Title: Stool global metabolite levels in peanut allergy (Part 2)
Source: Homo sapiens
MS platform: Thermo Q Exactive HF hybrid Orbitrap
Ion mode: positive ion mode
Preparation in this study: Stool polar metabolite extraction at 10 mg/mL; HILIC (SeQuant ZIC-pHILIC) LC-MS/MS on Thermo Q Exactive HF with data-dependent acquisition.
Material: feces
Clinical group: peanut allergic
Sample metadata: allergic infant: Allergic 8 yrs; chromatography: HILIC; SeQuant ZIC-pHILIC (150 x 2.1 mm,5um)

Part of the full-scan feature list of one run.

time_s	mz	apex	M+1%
10	224.1860	2.0e5	-
10	159.1497	1.8e5	-
10	207.1595	1.7e5	12
10	97.0767	1.5e5	-
11	128.0712	1.8e5	-
11	168.1234	1.8e5	-
13	171.1494	7.1e5	7
13	130.0867	3.9e5	-
13	151.0969	1.6e5	-
15	123.0558	2.0e5	-
20	86.0607	1.4e5	-
28	72.0816	5.7e5	-
42	338.3425	1.3e5	-
52	139.0182	1.6e5	-
54	234.0777	1.6e5	-
68	86.0971	1.6e5	-
73	338.3413	1.6e5	-
75	234.0776	1.5e5	5
85	86.0971	1.4e5	-
107	152.1284	3.9e5	-
107	338.3412	1.8e5	-
110	139.0182	1.6e5	-
114	86.0971	1.4e5	-
124	163.1331	3.1e5	5
124	74.0608	1.5e5	-
131	168.9462	6.8e5	-
131	139.0182	1.8e5	-
147	146.9805	6.3e5	-
153	338.3415	1.9e5	-
156	234.0776	4.2e5	5
157	171.1130	7.6e5	-
165	155.0707	1.9e5	-
167	371.3160	9.0e5	11
169	388.3428	6.2e5	14
170	174.1282	3.4e5	-
170	300.1997	1.5e5	28
170	399.3640	1.4e5	34
172	318.3006	7.0e5	11
172	283.2637	4.6e5	16
172	413.3788	3.5e5	30
172	284.2951	2.0e5	-
172	338.3427	1.7e5	22
174	393.2863	4.4e5	16
174	288.2538	4.3e5	-
174	271.2274	3.4e5	14
174	305.2114	3.2e5	-
174	328.3219	2.4e5	-
174	260.1935	1.8e5	-
174	281.2486	1.7e5	-
174	129.0552	1.7e5	-
174	314.2681	1.6e5	20
174	323.2587	1.4e5	-
175	276.2172	6.6e5	-
175	101.0603	2.5e5	-
175	281.2470	1.5e5	-
177	330.2643	9.4e5	11
177	547.3299	9.1e5	29
177	300.2898	3.8e5	-
177	548.3307	2.5e5	-
177	314.2700	2.5e5	-
177	303.2310	1.7e5	28
177	331.2661	1.4e5	-
177	545.3154	1.4e5	-
178	550.3487	6.1e5	-
178	243.1833	4.0e5	-
178	277.2166	3.0e5	27
178	552.3662	2.6e5	24
178	249.1853	2.3e5	-
178	272.2012	2.3e5	-
178	321.2423	2.2e5	29
178	481.3507	2.1e5	-
178	524.3982	1.7e5	-
178	328.2494	1.6e5	-
178	339.2528	1.5e5	-
178	305.2486	1.5e5	-
178	296.2303	1.5e5	-
178	354.2644	1.5e5	-
180	223.1696	8.0e5	12
180	244.1913	4.2e5	-
180	498.3775	3.0e5	34
180	496.3636	2.7e5	37
180	313.2378	2.6e5	-
180	223.0968	2.5e5	-
180	373.2756	2.3e5	-
180	463.3444	2.2e5	-
180	315.2541	2.2e5	-
180	303.2330	2.2e5	22
180	311.2214	2.1e5	-
180	315.2524	1.9e5	-
180	500.3971	1.9e5	-
180	251.2011	1.8e5	-
180	195.1383	1.6e5	-
180	328.2473	1.6e5	-
180	105.0704	1.5e5	-
180	243.1953	1.4e5	-
180	526.4136	1.4e5	-
180	298.2453	1.4e5	-
180	177.0551	1.3e5	-
180	334.2945	1.3e5	-
181	241.1799	5.0e5	-
181	332.2804	4.9e5	21
181	478.2974	3.2e5	-
181	288.1063	2.8e5	-
181	319.2271	2.7e5	-
181	293.2112	2.6e5	-
181	542.4051	2.1e5	-
181	373.2729	2.1e5	-
181	311.2231	1.9e5	-
181	463.3402	1.8e5	-
181	269.2122	1.7e5	-
181	210.1352	1.6e5	-
181	491.3756	1.4e5	-
183	239.1645	4.8e5	-
183	316.2127	4.5e5	-
183	498.3823	3.1e5	33
183	264.1597	2.9e5	-
183	317.2684	2.8e5	-
183	421.3089	1.9e5	-
183	481.3553	1.9e5	-
183	471.3498	1.5e5	-
183	194.1404	1.4e5	-
185	406.2967	5.6e5	31
185	221.1539	4.2e5	-
185	507.3712	3.1e5	-
185	468.3311	3.1e5	-
185	496.3662	3.0e5	33
185	543.0041	2.4e5	-
185	206.0673	2.4e5	-
185	312.1596	2.0e5	-
185	435.3126	2.0e5	-
185	256.1702	1.9e5	-
185	267.1958	1.8e5	-
185	469.2978	1.7e5	-
185	301.1548	1.6e5	-
185	407.2986	1.6e5	-
185	406.3153	1.5e5	-
185	457.2830	1.4e5	-
185	213.1488	1.4e5	-
185	437.3254	1.4e5	-
185	461.3247	1.4e5	-
185	116.0534	1.4e5	-
185	109.1017	1.4e5	-
187	760.4617	5.6e5	112
187	289.1628	5.2e5	-
187	406.2942	4.9e5	35
187	478.2999	3.8e5	-
187	443.2707	2.7e5	-
187	468.3347	2.3e5	47
187	461.3294	2.1e5	-
187	571.6843	2.1e5	97
187	465.2836	1.9e5	-
187	337.2384	1.9e5	-
187	203.1213	1.7e5	-
187	516.3923	1.6e5	-
187	494.3512	1.5e5	-
187	455.2673	1.5e5	-
187	353.2322	1.5e5	-
187	243.1275	1.5e5	-
187	509.3828	1.4e5	-
187	371.2429	1.4e5	-
187	219.1382	1.4e5	-
187	489.3609	1.4e5	-
189	199.1809	6.7e5	-
189	782.4753	5.7e5	69
189	527.9993	3.1e5	-
189	804.4861	3.0e5	48
189	483.6326	3.0e5	107
189	470.3487	2.8e5	-
189	498.6425	2.6e5	-
189	525.3774	2.6e5	40
189	540.3909	2.2e5	-
189	525.3816	2.1e5	48
189	335.2232	2.1e5	-
189	472.3637	2.0e5	46
189	228.1962	2.0e5	-
189	248.1315	2.0e5	-
189	505.3556	2.0e5	-
189	453.3231	1.8e5	-
189	467.3001	1.6e5	-
189	143.1071	1.6e5	-
189	455.3381	1.4e5	-
189	421.2297	1.4e5	-
189	257.1742	1.4e5	-
191	420.2271	6.8e5	21
191	421.2596	6.4e5	30
191	512.9839	5.5e5	65
191	319.1659	4.8e5	-
191	229.1374	4.7e5	-
191	518.8171	3.9e5	-
191	444.3338	3.9e5	35
191	250.1439	3.6e5	-
191	557.0161	2.9e5	66
191	512.3616	2.7e5	31
191	507.3682	2.5e5	35
191	454.2831	2.2e5	44
191	453.3198	2.1e5	-
191	477.3239	1.9e5	-
191	607.8757	1.8e5	-
191	868.5129	1.7e5	-
191	348.2750	1.5e5	-
191	224.1281	1.5e5	-
193	302.1754	7.4e5	19
193	379.2490	7.1e5	38
193	420.2298	7.1e5	21
193	589.3045	6.8e5	30
193	651.3979	6.8e5	-
193	357.2359	6.8e5	37
193	399.2476	6.5e5	46
193	187.1266	4.9e5	-
193	780.4577	4.1e5	41
193	542.3338	4.0e5	72
193	740.4653	3.9e5	40
193	401.2629	3.9e5	32
193	483.9680	3.0e5	53
193	392.2869	2.8e5	-
193	377.7343	2.7e5	45
193	409.2959	2.5e5	-
193	423.2769	2.4e5	-
193	673.9132	2.3e5	-
193	784.4917	2.1e5	-
193	465.2873	2.0e5	-
193	499.3614	2.0e5	-
193	540.3937	1.9e5	-
193	571.6916	1.8e5	94
193	528.3273	1.8e5	60
193	513.6519	1.7e5	-
193	717.9406	1.5e5	-
193	440.3029	1.4e5	-
193	178.0356	1.3e5	-
195	696.4373	7.9e5	-
195	585.3577	4.5e5	39
195	180.1020	3.9e5	-
195	353.1891	3.8e5	-
195	443.2750	3.8e5	54
195	514.3729	3.7e5	30
195	423.2732	3.0e5	-
195	211.1332	2.9e5	-
195	335.2206	2.0e5	-
195	497.3104	1.9e5	-
195	234.1160	1.7e5	-
195	505.3509	1.6e5	-
195	504.3228	1.6e5	47
195	494.3467	1.5e5	-
195	357.2632	1.4e5	-
196	194.1179	6.7e5	-
196	321.2169	5.6e5	19
196	399.2448	5.2e5	57
196	498.3115	4.9e5	-
196	482.3084	3.2e5	-
196	557.0103	2.6e5	74
196	468.9611	2.2e5	93
196	826.4998	2.2e5	101
196	344.2537	1.8e5	-
196	665.7396	1.4e5	-
196	526.3338	1.4e5	-
198	422.3121	7.8e5	27
198	377.2331	6.3e5	-
198	736.4323	5.8e5	39
198	236.1281	5.0e5	-
198	497.3454	4.9e5	25
198	527.6602	4.8e5	105
198	513.3188	4.5e5	-
198	717.4384	4.3e5	-
198	438.2805	4.0e5	-
198	355.2201	3.7e5	37
198	416.2684	3.4e5	-
198	468.9574	3.2e5	64
198	460.2944	3.2e5	35
198	804.9888	3.2e5	-
198	761.4643	3.1e5	-
198	337.2117	2.9e5	-
198	542.3402	2.7e5	100
198	442.3169	2.6e5	-
198	512.3569	2.5e5	-
198	427.3044	2.5e5	-
198	619.3454	2.1e5	-
198	586.6976	2.0e5	-
198	175.0900	2.0e5	-
198	444.3338	1.9e5	-
198	488.2695	1.9e5	-
198	498.9768	1.8e5	-
198	372.2595	1.8e5	-
198	215.0963	1.7e5	-
198	328.2329	1.6e5	-
198	374.2905	1.6e5	-
198	355.2469	1.5e5	-
198	257.1753	1.4e5	-
198	379.7520	1.4e5	-
200	422.3099	8.3e5	25
200	303.1702	7.5e5	21
200	452.2786	6.9e5	41
200	497.3493	5.4e5	-
200	695.4303	4.8e5	-
200	319.2015	4.6e5	-
200	401.2608	3.2e5	-
200	479.3371	3.0e5	-
200	697.4397	2.9e5	-
200	824.4842	2.7e5	-
200	314.1598	2.7e5	-
200	427.3074	2.7e5	-
200	617.3339	2.4e5	-
200	354.2857	2.2e5	-
200	468.3669	2.0e5	-
200	412.3043	2.0e5	-
200	332.1492	1.9e5	-
200	295.2273	1.8e5	-
200	499.3647	1.8e5	-
200	372.2409	1.7e5	-
200	489.3566	1.4e5	-
202	452.2754	6.9e5	41
202	498.6461	4.6e5	-
202	514.3771	3.6e5	42
202	595.0888	3.2e5	38
202	416.2670	2.7e5	-
202	300.3345	2.5e5	-
202	273.1804	1.6e5	-
202	458.2893	1.5e5	-
204	474.2923	9.4e5	45
204	518.8216	6.4e5	77
204	335.1604	3.6e5	-
204	272.1279	2.8e5	-
204	314.2167	2.7e5	-
204	394.2554	2.7e5	-
204	307.1053	2.2e5	-
204	523.3650	2.1e5	-
204	358.2432	1.7e5	-
204	318.1702	1.6e5	-
204	349.2115	1.4e5	-
206	180.1020	7.6e5	-
206	428.2504	7.2e5	-
206	182.1177	5.5e5	-
206	343.2952	3.8e5	-
206	430.2649	3.8e5	-
206	335.1591	3.5e5	-
206	425.2912	3.1e5	-
206	595.6136	3.1e5	-
206	495.3302	2.9e5	50
206	122.0965	2.7e5	-
206	214.1438	2.6e5	-
206	614.4014	2.5e5	-
206	451.3044	2.4e5	-
206	469.3163	2.4e5	-
206	277.1579	2.4e5	-
206	593.0755	2.2e5	-
206	607.8758	2.2e5	-
206	407.2790	2.1e5	-
206	486.3417	2.0e5	-
206	343.1647	2.0e5	-
206	408.2506	1.9e5	-
206	333.1807	1.7e5	-
206	899.5295	1.6e5	-
206	179.0638	1.6e5	-
206	886.5214	1.4e5	-
208	156.1386	5.2e5	-
208	265.1542	3.3e5	-
208	239.1391	3.0e5	-
208	439.2687	2.2e5	-
208	320.1862	2.1e5	-
208	330.2377	1.6e5	-
208	484.3625	1.6e5	-
210	157.1338	7.4e5	-
210	222.1126	4.5e5	-
210	316.2231	3.1e5	-
210	337.1743	2.7e5	-
210	201.1597	2.3e5	-
210	355.2463	2.0e5	-
210	425.2881	2.0e5	-
210	159.1131	1.9e5	-
210	452.3114	1.8e5	-
210	224.1283	1.5e5	-
210	200.1282	1.4e5	-
210	493.3163	1.4e5	-
212	339.1920	7.0e5	-
212	275.1383	4.2e5	-
212	294.1697	3.7e5	-
212	279.1702	3.3e5	-
212	443.2988	3.2e5	-
212	304.1545	3.1e5	-
212	253.1184	2.9e5	-
212	265.1557	2.9e5	-
212	221.1537	2.7e5	-
212	327.2165	2.6e5	-
212	460.3263	2.6e5	-
212	329.2320	2.1e5	-
212	416.2993	2.0e5	-
212	293.2121	1.9e5	-
212	213.1487	1.8e5	-
212	458.3116	1.8e5	-
212	399.2727	1.7e5	-
212	541.3742	1.3e5	-
214	326.1968	9.1e5	19
214	607.3124	6.7e5	-
214	303.1713	5.6e5	-
214	337.1765	5.1e5	-
214	237.1601	4.5e5	-
214	337.2373	3.6e5	-
214	362.2535	3.5e5	-
214	321.1447	3.5e5	-
214	318.2272	3.1e5	-
214	335.1962	2.7e5	-
